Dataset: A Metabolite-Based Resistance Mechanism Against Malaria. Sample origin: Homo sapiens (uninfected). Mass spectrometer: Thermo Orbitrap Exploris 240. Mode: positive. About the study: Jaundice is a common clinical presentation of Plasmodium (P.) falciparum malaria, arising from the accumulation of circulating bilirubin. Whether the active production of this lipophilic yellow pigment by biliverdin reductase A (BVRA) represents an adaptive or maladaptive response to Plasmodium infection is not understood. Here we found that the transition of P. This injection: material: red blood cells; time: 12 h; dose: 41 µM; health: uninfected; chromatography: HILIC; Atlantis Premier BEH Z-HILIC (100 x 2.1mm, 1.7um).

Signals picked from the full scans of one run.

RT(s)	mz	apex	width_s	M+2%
509	326.8048	2.7e5	4	-
509	394.7921	2.3e5	3	-
509	266.8493	2.2e5	5	-
509	264.8522	2.1e5	5	-
509	380.7693	2.0e5	4	-
509	384.7634	1.9e5	4	-
509	210.8878	1.9e5	5	-
509	121.9742	1.4e5	6	-
509	443.3337	7.8e4	13	-
509	64.0142	7.7e4	6	-
510	276.8780	6.3e5	5	-
510	148.9351	6.1e5	6	-
510	468.8142	5.7e5	5	-
510	538.7985	5.1e5	5	-
510	470.8112	5.0e5	5	-
510	460.7825	4.2e5	4	-
510	458.7854	3.0e5	4	-
510	596.7572	2.6e5	4	-
510	528.7697	2.5e5	4	-
510	664.7445	2.4e5	3	-
510	404.8210	2.2e5	4	-
510	594.7601	2.2e5	4	-
510	472.8082	2.1e5	4	-
510	526.7727	2.0e5	4	-
510	346.8625	2.0e5	5	-
510	336.8337	1.9e5	4	-
510	150.9321	1.9e5	6	-
510	462.7796	1.7e5	4	-
510	305.1566	1.7e5	14	-
510	586.7283	1.6e5	4	-
510	540.7955	1.4e5	4	-
510	232.8963	1.4e5	6	-
510	530.7668	1.4e5	4	-
510	662.7472	1.1e5	4	-
510	676.7703	1.1e5	4	-
510	182.0786	9.7e4	5	-
510	278.8752	8.8e4	4	-
510	341.2657	8.8e4	14	-
510	608.7829	8.7e4	5	-
510	614.8174	6.3e5	5	59
